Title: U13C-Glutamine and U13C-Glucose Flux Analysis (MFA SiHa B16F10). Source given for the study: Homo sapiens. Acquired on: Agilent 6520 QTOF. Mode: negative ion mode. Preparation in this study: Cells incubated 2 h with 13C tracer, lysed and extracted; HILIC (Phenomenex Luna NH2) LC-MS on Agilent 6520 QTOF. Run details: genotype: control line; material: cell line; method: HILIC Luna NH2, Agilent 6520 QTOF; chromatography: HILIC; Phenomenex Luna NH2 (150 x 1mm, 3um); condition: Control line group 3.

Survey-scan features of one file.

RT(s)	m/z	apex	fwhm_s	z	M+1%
1446	192.069	1.1e3	97	-	-
1447	350.860	2.4e3	38	-	-
1447	700.796	1.5e3	50	-	-
1448	478.837	1.7e3	107	-	-
1448	168.963	1.3e3	100	-	-
1449	249.018	1.1e3	10	-	-
1449	672.758	1.0e3	9	-	-
1450	330.848	2.4e3	76	-	-
1450	253.020	1.9e3	51	-	-
1451	212.915	2.2e3	8	-	-
1451	314.883	2.0e3	15	-	-
1453	208.069	1.1e3	10	-	-
1454	319.888	1.5e3	139	-	-
1454	196.993	1.0e3	14	-	-
1455	356.850	1.2e3	39	-	-
1456	640.780	1.8e3	97	-	-
1456	452.829	1.1e3	8	-	-
1456	538.804	1.1e3	111	-	-
1458	195.909	2.9e3	32	-	-
1458	596.813	2.6e3	107	-	-
1458	332.881	1.9e3	50	-	-
1458	516.812	1.5e3	12	-	-
1459	260.919	2.5e3	87	-	-
1459	491.801	1.5e3	97	-	-
1459	408.824	1.3e3	44	-	-
1460	413.853	3.7e3	9	-	-
1460	449.291	1.1e3	41	-	-
1461	428.836	1.1e3	47	-	-
1461	630.788	1.0e3	14	-	-
1461	362.898	1.0e3	17	-	-
1462	379.908	1.6e3	31	-	-
1462	275.106	1.2e3	69	-	-
1463	254.957	1.7e3	115	-	-
1463	233.039	1.6e3	8	-	-
1463	320.886	1.3e3	130	-	-
1464	141.016	1.5e3	7	-	-
1464	255.234	1.1e3	33	-	-
1464	177.040	1.0e3	6	-	-
1464	561.815	1.0e3	15	-	-
1465	982.997	3.6e3	4	-	-
1465	880.020	3.3e3	5	-	-
1465	1001.918	2.9e3	5	-	-
1465	1030.011	1.8e3	4	-	-
1465	691.973	1.8e3	3	-	-
1467	254.906	3.0e3	166	-	-
1467	681.792	1.6e3	209	-	-
1467	597.818	1.4e3	64	-	-
1467	683.790	1.2e3	96	-	-
1467	150.939	1.2e3	17	-	-
1468	212.913	1.9e3	43	-	-
1468	233.046	1.7e3	16	-	-
1468	198.951	1.1e3	5	-	-
1468	175.957	1.1e3	38	-	-
1470	561.808	1.1e3	20	-	-
1471	521.846	1.1e3	51	-	-
1472	254.960	1.6e3	14	-	-
1472	581.813	1.4e3	81	-	-
1473	459.829	1.3e3	77	-	-
1473	434.971	1.2e3	67	-	-
1473	452.825	1.2e3	15	-	-
1473	597.810	1.2e3	19	1	62
1474	330.898	2.0e3	102	-	-
1474	348.856	1.3e3	12	-	-
1474	434.839	1.0e3	11	-	-
1475	176.922	2.4e3	11	-	-
1476	699.794	1.1e3	14	-	-
1476	362.894	1.1e3	13	-	-
1476	276.930	1.1e3	9	-	-
1477	521.852	1.4e3	11	-	-
1477	640.785	1.3e3	17	-	-
1478	551.816	1.5e3	52	-	-
1479	408.830	1.4e3	5	-	-
1480	477.840	3.5e3	255	-	-
1480	312.985	1.8e3	98	-	-
1480	379.909	1.6e3	86	-	-
1480	355.854	1.2e3	43	-	-
1481	516.812	1.3e3	27	-	-
1482	595.791	2.4e3	138	-	-
1483	441.872	3.2e3	258	-	-
1483	431.837	1.8e3	8	-	-
1483	356.995	1.6e3	174	-	-
1485	198.954	1.2e3	47	-	-
1486	350.857	2.0e3	22	-	-
1486	330.846	1.7e3	12	-	-
1487	276.926	1.2e3	15	-	-
1488	639.782	2.2e3	227	-	-
1488	275.106	1.3e3	49	-	-
1488	452.818	1.0e3	11	-	-
1489	308.081	1.2e3	4	-	-
1489	452.824	1.2e3	8	-	-
1489	271.880	1.1e3	7	-	-
1490	806.986	3.2e3	6	-	-
1490	400.862	1.5e3	245	-	-
1490	691.977	1.2e3	6	-	-
1490	733.769	1.1e3	102	-	-
1491	705.987	1.4e3	7	-	-
1491	195.031	1.3e3	34	-	-
1491	120.036	1.1e3	15	-	-
1491	699.790	1.0e3	38	-	-
1491	381.905	1.0e3	64	-	-
1492	392.847	1.3e3	14	-	-
1493	520.847	3.3e3	236	-	-
1493	492.796	1.2e3	6	-	-
1494	176.927	2.6e3	27	-	-
1494	760.767	2.1e3	218	1	60
1495	174.059	2.0e3	87	-	-
1495	176.979	1.6e3	27	-	-
1495	150.940	1.2e3	29	-	-
1496	295.889	1.5e3	58	-	-
1497	332.876	1.8e3	8	1	26
1497	195.935	1.3e3	7	-	-
1498	580.814	3.6e3	240	-	-
1498	502.837	1.8e3	245	-	-
1498	177.038	1.3e3	31	-	-
1498	285.095	1.2e3	40	-	-
1499	560.806	2.4e3	230	-	-
1499	622.817	1.5e3	6	-	-
1499	759.768	1.3e3	216	-	-
1500	521.845	1.1e3	83	-	-
1501	308.080	1.4e3	15	-	-
1501	459.830	1.2e3	70	-	-
1501	392.851	1.2e3	21	-	-
1502	537.806	2.0e3	163	-	-
1502	516.806	1.6e3	13	-	-
1502	434.821	1.0e3	8	-	-
1503	276.926	1.3e3	18	-	-
1503	538.804	1.2e3	102	-	-
1503	356.850	1.1e3	58	-	-
1503	175.957	1.1e3	33	-	-
1504	339.897	2.9e3	248	-	-
1504	596.808	2.6e3	57	-	-
1505	330.846	1.9e3	14	1	22
1505	134.972	1.6e3	91	-	-
1506	596.815	2.4e3	20	-	-
1506	374.857	1.9e3	12	-	-
1506	195.911	1.8e3	12	-	-
1507	516.816	1.5e3	12	-	-
1507	177.040	1.1e3	11	-	-
1508	358.880	2.0e3	235	-	-
1508	630.793	1.3e3	155	-	-
1508	264.008	1.3e3	47	-	-
1508	864.737	1.2e3	142	-	-
1509	195.906	1.9e3	10	-	-
1509	233.046	1.7e3	8	-	-
1509	270.931	1.7e3	22	-	-
1509	559.809	1.5e3	133	-	-
1510	212.915	1.9e3	38	-	-
1510	340.894	1.5e3	64	-	-
1510	408.823	1.3e3	24	-	-
1511	314.880	2.1e3	28	-	-
1512	452.826	1.3e3	19	-	-
1513	314.884	2.0e3	8	-	-
1513	581.814	1.4e3	113	-	-
1514	340.897	1.2e3	6	-	-
1515	374.854	2.0e3	36	-	-
1515	330.848	1.8e3	101	-	-
1515	330.894	1.4e3	8	-	-
1515	508.809	1.1e3	48	-	-
1518	308.078	1.3e3	35	-	-
1519	138.936	2.9e3	197	-	-
1519	275.881	2.0e3	218	-	-
1520	168.966	1.1e3	5	-	-
1521	516.811	1.6e3	25	-	-
1521	195.033	1.4e3	27	-	-
1521	134.973	1.3e3	46	-	-
1521	392.845	1.3e3	12	-	-
1521	452.818	1.1e3	10	-	-
1522	260.920	2.2e3	26	-	-
1522	317.891	1.5e3	127	-	-
1523	408.827	1.5e3	53	-	-
1523	521.850	1.1e3	10	-	-
1524	176.978	1.3e3	25	-	-
1525	177.038	1.2e3	12	-	-
1526	259.921	3.6e3	275	-	-
1526	392.851	1.1e3	39	-	-
1526	276.925	1.1e3	11	-	-
1527	330.899	1.6e3	26	-	-
1527	270.932	1.5e3	12	-	-
1528	186.974	3.2e3	344	-	-
1528	264.006	1.0e3	16	-	-
1529	276.880	2.2e3	134	-	-
1529	276.929	1.1e3	14	-	-
1529	177.035	1.1e3	15	-	-
1530	514.946	1.0e3	156	-	-
1531	195.907	1.8e3	8	-	-
1531	271.882	1.0e3	56	-	-
1532	553.818	2.7e3	200	-	-
1534	698.756	1.1e3	10	-	-
1536	596.806	2.4e3	18	-	-
1536	314.880	2.4e3	26	-	-
1536	176.894	1.9e3	13	-	-
1536	374.859	1.8e3	18	-	-
1536	551.813	1.6e3	70	-	-
1536	356.993	1.4e3	8	-	-
1536	340.893	1.4e3	25	-	-
1537	175.956	1.3e3	27	-	-
1538	736.767	1.2e3	77	-	-
1541	597.818	1.1e3	9	-	-
1541	434.975	1.0e3	7	-	-
1543	672.754	1.6e3	90	-	-
